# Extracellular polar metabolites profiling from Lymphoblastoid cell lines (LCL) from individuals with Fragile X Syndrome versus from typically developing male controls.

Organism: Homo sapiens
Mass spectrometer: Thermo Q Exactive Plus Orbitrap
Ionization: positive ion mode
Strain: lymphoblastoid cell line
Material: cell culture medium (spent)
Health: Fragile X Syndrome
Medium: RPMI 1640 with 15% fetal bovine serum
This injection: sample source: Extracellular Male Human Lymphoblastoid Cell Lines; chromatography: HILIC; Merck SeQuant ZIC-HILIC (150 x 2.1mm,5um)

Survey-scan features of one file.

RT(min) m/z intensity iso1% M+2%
6.84 116.071 4.2e8 0 -
6.84 70.066 3.1e7 7 -
6.84 157.097 1.0e6 10 29
6.87 234.077 2.5e6 - -
6.87 203.139 2.0e6 - -
6.87 118.123 6.5e5 - -
6.89 170.092 1.2e7 9 1
6.89 182.081 9.2e6 11 -
6.89 136.076 3.5e6 9 -
6.89 123.044 1.4e6 8 -
6.89 147.044 7.8e5 - -
6.89 189.123 6.6e5 11 -
6.89 125.071 6.2e5 - -
6.89 116.112 4.3e5 - -
6.91 158.092 3.9e6 8 -
6.91 165.054 3.2e6 10 -
6.91 87.092 9.5e5 - -
6.91 241.154 7.5e5 - -
6.91 226.045 6.3e5 - -
6.91 91.055 6.0e5 - -
6.91 141.138 5.9e5 - -
6.94 119.049 7.8e5 - -
7.01 123.040 4.3e5 11 -
7.03 96.081 2.4e6 - -
7.06 276.144 4.5e5 15 -
7.08 74.097 9.1e6 5 -
7.08 111.092 3.8e6 - -
7.08 146.081 2.8e6 7 2
7.08 148.097 2.0e6 7 4
7.08 125.071 9.5e5 6 -
7.08 100.076 5.3e5 - -
7.11 115.123 3.1e6 - -
7.11 229.154 2.6e6 13 -
7.11 163.116 2.2e6 - -
7.11 87.092 8.3e5 6 -
7.11 122.081 8.1e5 - -
7.11 159.149 5.2e5 - -
7.13 203.052 1.5e6 6 -
7.13 100.112 5.3e5 7 -
7.15 74.097 8.8e6 5 -
7.15 113.107 8.4e6 - -
7.15 88.076 7.3e6 - -
7.15 141.138 6.6e5 - -
7.20 256.081 8.0e5 13 -
7.23 162.112 5.4e7 8 1
7.23 171.113 1.7e6 - -
7.25 204.086 6.8e5 9 -
7.25 116.107 4.9e5 - -
7.27 146.117 8.3e6 8 -
7.27 74.097 7.9e6 - -
7.27 160.133 2.9e6 9 2
7.27 144.102 1.7e6 9 4
7.27 112.076 6.2e5 8 -
7.27 274.091 6.1e5 13 -
7.27 391.101 5.7e5 11 -
7.30 197.089 4.5e5 8 -
7.32 175.107 8.9e6 7 1
7.32 126.055 8.9e5 7 -
7.32 168.069 6.1e5 - -
7.34 74.097 8.0e6 - -
7.34 166.053 2.7e6 5 5
7.34 414.176 2.1e6 - -
7.34 413.180 5.4e5 - -
7.34 149.026 4.5e5 - -
7.37 124.087 9.8e5 7 -
7.37 104.071 6.9e5 - -
7.37 247.128 5.1e5 - -
7.39 74.097 7.4e6 - -
7.39 126.055 7.8e5 - -
7.46 74.097 7.7e6 - -
7.49 168.077 9.0e5 8 -
7.66 88.076 5.5e6 - -
7.68 212.095 1.5e7 7 4
7.68 111.092 2.7e6 - -
7.68 124.087 8.8e5 - -
7.68 274.092 6.5e5 10 -
7.70 96.081 1.9e6 - -
7.70 87.092 8.3e5 - -
7.73 115.123 2.8e6 - -
7.78 205.068 3.6e6 7 -
7.80 247.140 5.4e6 9 1
7.80 132.065 1.6e6 - -
7.80 174.087 1.1e6 10 -
7.80 156.991 1.0e6 - -
7.80 132.102 1.0e6 - -
7.82 263.073 1.3e6 9 -
7.82 332.095 5.3e5 13 -
7.82 310.113 4.2e5 15 -
7.85 194.102 1.1e7 8 1
7.87 176.092 7.4e6 8 -
7.87 244.097 5.8e5 10 -
7.90 88.076 7.0e6 - -
7.90 234.077 6.2e6 8 4
7.90 120.066 6.1e6 4 -
7.90 203.052 2.4e6 7 -
7.90 74.061 1.8e6 3 -
7.90 390.105 6.2e5 - -
7.92 86.060 5.3e6 - -
7.92 391.101 2.5e6 14 -
7.92 102.055 1.9e6 4 -
